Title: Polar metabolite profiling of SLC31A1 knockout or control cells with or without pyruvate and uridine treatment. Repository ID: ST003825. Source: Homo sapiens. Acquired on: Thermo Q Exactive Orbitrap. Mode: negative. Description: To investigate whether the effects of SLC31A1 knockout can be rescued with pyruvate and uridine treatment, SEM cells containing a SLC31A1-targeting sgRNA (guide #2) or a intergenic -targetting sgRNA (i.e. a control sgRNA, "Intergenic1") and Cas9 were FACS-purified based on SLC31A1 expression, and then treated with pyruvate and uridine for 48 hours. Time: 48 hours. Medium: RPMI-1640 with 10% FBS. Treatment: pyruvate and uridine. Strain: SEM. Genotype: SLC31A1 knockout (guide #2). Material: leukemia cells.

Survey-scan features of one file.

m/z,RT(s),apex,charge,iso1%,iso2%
136.033,472,3.7e6,-,-,-
163.025,473,2.7e8,1,6,1
103.004,473,7.4e7,1,3,1
307.048,473,3.3e7,1,9,2
337.059,473,8.5e6,1,12,-
306.052,473,8.3e6,-,-,-
138.020,473,6.6e6,-,-,-
336.062,473,2.2e6,-,-,-
75.009,475,5.6e6,-,-,-
165.041,476,8.3e7,1,6,1
279.053,476,4.2e7,1,9,-
278.057,476,9.6e6,-,-,-
309.064,476,9.1e6,1,9,-
299.062,476,2.2e6,-,-,-
339.075,476,2.2e6,-,-,-
308.067,476,2.2e6,-,-,-
271.067,476,1.7e6,-,-,-
135.030,478,5.4e8,1,5,1
96.970,478,4.7e6,-,-,-
117.019,478,2.9e6,-,-,-
177.041,478,1.9e6,-,-,-
115.004,479,3.7e6,-,-,-
226.997,479,2.6e6,1,7,36
245.043,480,4.1e6,-,-,-
309.047,481,1.2e7,1,10,3
129.019,481,1.0e7,-,-,-
281.051,481,9.5e6,1,11,3
138.020,481,6.1e6,-,-,-
146.018,482,3.3e7,-,-,-
147.018,482,7.2e6,-,-,-
208.986,482,1.9e6,-,-,-
88.040,484,2.9e6,-,-,-
145.014,485,8.4e8,1,5,-
191.020,485,1.9e7,1,6,1
180.991,485,7.3e6,-,-,-
337.042,485,6.0e6,1,14,5
71.014,485,4.7e6,-,-,-
142.999,485,4.6e6,-,-,-
182.988,485,2.5e6,-,-,-
144.007,485,1.8e6,-,-,-
383.047,485,1.7e6,1,18,10
291.036,486,9.0e6,1,12,-
115.004,487,2.1e7,1,4,-
87.009,487,6.4e6,1,4,-
179.056,487,2.0e6,-,-,-
363.038,488,2.5e6,1,15,-
190.036,488,2.4e7,1,7,-
98.967,488,2.5e6,-,-,-
147.018,490,6.5e6,-,-,-
88.004,490,3.7e6,-,-,-
174.041,490,3.4e6,-,-,-
88.040,490,3.2e6,-,-,-
160.025,490,1.9e6,-,-,-
103.004,493,1.2e7,-,-,-
75.009,496,2.5e6,-,-,-
231.051,497,3.4e6,1,10,-
169.014,497,2.7e6,-,-,-
139.985,497,2.1e6,-,-,-
138.020,499,6.6e6,-,-,-
394.966,500,1.8e7,1,14,8
96.970,500,4.2e6,-,-,-
87.009,500,3.8e6,-,-,-
257.982,500,3.0e6,1,13,11
306.986,500,2.1e6,1,15,8
391.089,505,2.4e6,1,16,2
87.009,506,3.4e6,-,-,-
309.064,507,9.8e6,1,10,-
308.068,507,2.4e6,-,-,-
138.020,508,5.5e6,-,-,-
311.062,510,4.0e6,1,12,3
337.059,510,4.0e6,1,13,-
165.041,511,1.9e8,1,6,1
339.075,511,2.4e7,1,12,2
129.019,511,7.1e6,-,-,-
338.078,511,5.9e6,-,-,-
335.063,511,3.4e6,1,28,-
94.981,511,3.3e6,-,-,-
365.054,511,2.3e6,1,12,-
130.051,514,2.9e6,1,6,-
99.009,514,1.7e6,-,-,-
265.057,518,3.1e6,-,-,-
129.019,519,6.0e6,-,-,-
124.007,519,3.8e6,-,-,-
88.040,519,2.7e6,-,-,-
245.030,521,2.8e6,1,13,1
349.059,521,4.9e6,1,11,-
339.058,521,3.3e6,1,16,-
341.073,521,2.6e6,1,12,4
435.079,521,2.3e6,-,-,-
335.043,521,2.0e6,1,10,-
94.981,522,5.2e6,-,-,-
174.965,522,2.2e6,-,-,-
175.016,525,1.3e7,1,9,-
175.013,525,4.9e6,-,-,-
71.014,525,2.3e6,-,-,-
360.047,525,2.3e6,-,-,-
87.009,527,1.5e7,-,-,-
174.963,527,8.4e6,-,-,-
300.040,527,5.8e6,1,11,4
86.001,528,1.8e6,-,-,-
359.043,531,1.4e7,-,-,-
71.014,531,3.5e6,-,-,-
358.047,531,3.4e6,-,-,-
112.988,531,3.3e6,-,-,-
178.032,531,2.5e6,-,-,-
175.025,533,2.7e9,1,7,1
351.057,533,6.4e7,1,14,3
87.009,533,1.7e7,-,-,-
346.056,534,3.6e6,1,12,-
522.088,534,3.6e6,-,-,-
115.004,534,6.1e7,1,5,-
142.999,534,3.3e6,-,-,-
175.031,536,1.4e7,-,-,-
127.004,536,9.4e6,-,-,-
174.017,536,4.9e6,-,-,-
331.072,536,4.5e6,-,-,-
71.014,536,3.1e6,-,-,-
409.099,537,4.7e6,1,18,8
175.009,537,2.6e6,-,-,-
85.029,537,2.2e6,-,-,-
175.042,537,2.1e6,-,-,-
113.024,539,5.3e6,-,-,-
111.009,539,4.4e6,-,-,-
99.009,539,3.9e6,-,-,-
145.062,540,6.0e6,-,-,-
175.036,540,5.3e6,-,-,-
373.040,540,4.6e6,-,-,-
174.960,543,3.7e6,-,-,-
195.051,543,2.1e6,-,-,-
129.019,545,7.3e6,-,-,-
131.046,545,3.1e6,-,-,-
391.089,546,2.3e6,1,20,-
406.009,546,1.7e6,-,-,-
138.020,548,5.5e6,1,7,-
367.053,552,1.1e7,1,13,3
277.944,552,4.4e6,1,8,12
385.063,552,4.0e6,1,13,4
247.046,552,2.0e6,-,-,-
321.047,552,1.9e6,-,-,-
135.030,553,5.2e6,-,-,-
323.063,555,2.7e6,1,12,-
94.981,559,4.9e6,-,-,-
305.052,561,2.5e6,-,-,-
375.038,561,1.8e6,1,16,-
277.057,562,9.1e6,-,-,-
335.063,562,2.6e6,1,16,-
146.046,564,7.1e7,1,6,1
128.035,564,1.1e7,1,6,-
138.020,564,5.0e6,-,-,-
435.079,567,9.8e6,1,20,-
174.041,568,7.7e6,1,7,-
96.970,573,5.6e6,-,-,-
182.059,573,5.0e6,1,5,-
244.059,574,3.2e6,1,7,-
132.030,574,1.7e6,-,-,-
503.055,576,2.4e7,1,20,9
506.058,576,2.1e6,-,-,-
75.009,577,1.5e7,1,2,-
304.061,577,1.1e7,1,11,1
94.981,582,5.4e6,-,-,-
138.020,582,4.7e6,-,-,-
171.007,583,3.0e6,1,4,-
87.009,588,1.1e7,1,3,-
89.024,588,2.4e6,-,-,-
339.058,588,1.8e6,1,15,-
99.009,589,3.9e6,-,-,-
147.030,591,5.7e7,1,6,1
426.023,591,2.4e7,1,11,3
85.030,591,2.2e6,1,4,-
191.020,592,3.8e7,1,7,2
129.019,592,3.4e7,1,6,1
209.031,592,1.3e7,1,7,2
111.009,592,7.3e6,-,-,-
409.044,592,6.9e6,1,14,3
401.058,592,5.7e6,1,15,4
427.054,592,5.5e6,1,15,5
117.019,592,5.2e6,1,4,-
164.057,592,5.0e6,1,5,-
419.069,592,4.5e6,1,15,-
383.047,592,3.3e6,1,15,-
391.033,592,2.5e6,1,14,-
408.048,592,1.8e6,-,-,-
606.076,595,8.6e6,1,20,5
101.024,595,3.3e6,-,-,-
75.009,596,8.0e6,-,-,-
425.039,599,2.6e6,1,10,-
407.028,599,2.2e6,-,-,-
145.014,602,1.4e7,1,5,1
101.024,602,5.5e6,1,4,-
341.073,602,3.0e6,1,13,3
423.023,604,6.8e6,1,14,-
422.027,604,1.8e6,-,-,-
163.025,604,2.5e7,1,5,1
207.015,604,2.3e7,1,7,2
415.037,604,4.8e6,1,14,3
138.020,605,3.9e6,-,-,-
105.019,611,1.0e7,-,-,-
177.004,618,2.0e6,-,-,-
170.994,619,2.1e6,1,8,-
105.019,622,1.4e7,-,-,-
96.970,622,6.2e6,-,-,-
115.004,622,3.9e6,1,5,-
133.014,624,3.8e7,1,5,1
129.019,627,4.1e6,-,-,-
145.014,627,3.1e6,-,-,-
321.047,627,1.9e6,-,-,-
349.023,628,2.0e6,1,12,-
179.056,630,1.8e7,1,6,-
393.012,630,5.5e6,1,13,3
136.033,631,3.5e6,-,-,-
138.020,634,3.2e6,-,-,-
135.030,637,2.4e8,1,5,1
207.015,637,5.1e7,1,7,1
415.037,639,2.7e6,1,13,5
423.023,643,7.6e7,1,13,3
422.027,643,1.8e7,-,-,-
394.966,643,1.2e7,1,15,6
105.019,643,9.1e6,-,-,-
379.033,643,6.4e6,1,11,3
96.970,643,4.0e6,-,-,-
138.020,643,3.3e6,-,-,-
257.982,643,3.1e6,1,15,13
565.050,646,4.6e6,1,21,-
363.038,646,2.7e6,-,-,-
505.989,646,1.7e6,1,13,6
402.996,649,1.2e7,1,10,3
145.014,651,2.0e6,-,-,-
136.033,654,4.7e6,-,-,-
94.981,657,4.8e6,-,-,-
145.014,658,2.0e6,-,-,-
341.073,664,2.2e6,1,13,3
118.999,666,1.8e7,-,-,-
335.007,666,5.3e6,1,9,2
106.996,666,1.7e6,-,-,-
402.012,672,3.4e6,1,9,-
334.047,672,2.5e6,-,-,-
123.999,674,3.1e6,-,-,-
335.043,675,1.0e7,1,11,2
88.988,677,4.0e6,-,-,-
425.039,677,2.4e6,-,-,-
267.036,678,5.3e6,1,9,-
279.036,678,1.7e6,1,10,-
106.996,678,1.7e6,-,-,-
427.055,681,2.3e6,1,15,4
165.041,683,3.1e7,1,6,1
209.031,683,1.6e7,1,7,2
307.012,683,4.2e6,1,10,4
88.988,686,7.7e7,-,-,-
220.940,686,4.9e6,1,4,4
148.955,686,1.7e6,-,-,-
88.988,695,4.2e7,-,-,-
138.020,698,2.9e6,-,-,-
154.014,703,2.1e6,1,7,-
213.982,703,1.9e6,1,7,6
482.962,704,1.9e6,1,12,4
442.018,706,3.3e6,1,10,3
129.019,709,2.7e6,-,-,-
108.004,710,2.3e6,1,6,6
197.987,712,2.6e8,1,7,4
152.989,712,5.4e6,1,13,14
122.991,712,2.3e6,1,8,23
153.997,714,1.2e8,1,7,5
123.999,714,1.7e7,1,7,4
191.020,714,1.6e7,1,7,2
111.009,714,1.9e6,-,-,-
106.996,715,9.1e6,1,9,7
108.004,715,1.8e6,-,-,-
94.981,723,4.8e6,-,-,-
138.020,723,2.9e6,-,-,-
381.049,726,7.7e6,1,11,3
363.038,726,2.0e6,1,11,-
380.053,726,1.9e6,-,-,-
319.031,732,1.8e6,1,12,2
138.020,737,2.6e6,-,-,-
394.966,747,4.9e6,1,18,9
116.983,747,3.6e6,1,3,1
337.042,753,4.6e6,1,13,3
347.026,760,1.0e7,-,-,-
189.004,764,4.5e6,1,6,1
337.042,778,3.6e6,-,-,-
127.004,784,4.8e6,1,6,1
320.063,800,6.5e6,1,12,3
302.052,800,3.2e6,1,12,2
94.981,811,3.9e6,-,-,-
347.026,821,3.6e6,1,14,3
138.020,826,1.9e6,-,-,-
94.981,835,3.9e6,-,-,-
173.105,846,3.2e6,1,7,-
94.981,851,3.8e6,-,-,-
410.961,879,9.1e6,1,16,8
94.981,880,3.9e6,-,-,-
94.981,927,3.6e6,-,-,-
94.981,933,3.7e6,-,-,-
94.981,958,3.6e6,-,-,-
94.981,969,3.5e6,-,-,-
94.981,986,3.5e6,-,-,-
94.981,1011,3.2e6,-,-,-
94.981,1025,3.3e6,-,-,-
94.981,1034,3.4e6,-,-,-
80.012,1059,1.8e6,-,-,-
94.981,1060,4.2e6,-,-,-
94.981,1066,4.2e6,-,-,-
270.942,1068,3.1e6,-,-,-
359.892,1068,1.8e6,-,-,-
144.976,1068,1.8e6,-,-,-
80.012,1069,2.9e6,-,-,-
771.749,1069,2.7e6,1,14,-
791.745,1069,2.0e6,1,14,-
335.900,1070,1.8e6,-,-,-
347.886,1071,1.9e7,-,-,-
145.984,1071,3.5e6,-,-,-
401.872,1071,2.6e6,1,38,4
665.781,1072,3.8e6,-,-,-
559.816,1072,3.4e6,-,-,-
204.971,1072,3.9e6,-,-,-
685.780,1072,3.3e6,-,-,-
632.796,1072,3.3e6,1,10,-
376.907,1072,2.3e6,1,7,-
579.812,1072,1.9e6,-,-,-
122.968,1073,3.4e7,-,-,-
188.940,1073,3.4e7,1,3,-
367.883,1073,1.8e7,-,-,-
314.900,1073,2.3e6,1,6,-
294.904,1075,4.3e7,1,4,-
162.960,1075,8.5e7,1,1,1
228.932,1075,7.7e7,1,3,-
400.869,1075,5.5e7,-,-,-
334.897,1075,5.0e7,-,-,-
268.924,1075,2.5e7,1,3,2
506.832,1075,1.4e7,1,6,3
612.800,1075,1.4e7,-,-,-
166.958,1075,1.3e7,-,-,-
100.986,1075,1.0e7,1,2,-
546.825,1075,8.4e6,1,6,-
824.730,1075,8.1e6,1,10,5
718.765,1075,6.3e6,-,-,-
269.958,1075,3.4e6,-,-,-
738.760,1075,2.7e6,1,13,-
202.953,1075,2.6e6,-,-,-
203.987,1075,2.2e6,-,-,-
310.935,1076,2.6e6,1,6,-
309.951,1076,1.9e6,1,6,-
416.900,1076,1.9e6,-,-,-
440.861,1076,2.2e7,1,5,-
930.695,1076,4.5e6,1,12,-
652.792,1076,2.2e6,1,17,30
293.920,1076,1.9e6,-,-,-
310.878,1094,6.3e6,1,4,6
350.871,1094,4.9e6,1,3,6
416.842,1094,4.4e6,1,7,5
456.835,1094,2.0e6,-,-,-
244.906,1097,8.5e6,1,2,7
175.025,1097,6.0e6,-,-,-
197.987,1097,3.9e6,1,8,-
394.966,1097,3.5e6,1,17,10
432.816,1098,1.7e6,1,7,14
204.913,1099,9.9e6,1,2,7
366.845,1099,2.0e6,1,4,12
178.934,1100,5.9e6,-,-,-
326.852,1102,3.2e6,1,3,-
260.880,1103,3.9e6,-,-,-
138.942,1103,4.8e6,-,-,-
182.932,1103,2.8e6,-,-,-
220.887,1106,6.0e6,1,2,15
139.976,1106,1.7e6,-,-,-
116.960,1108,4.5e6,-,-,-
95.986,1108,2.1e6,-,-,-
94.981,1152,3.1e6,-,-,-
94.981,1177,3.0e6,-,-,-
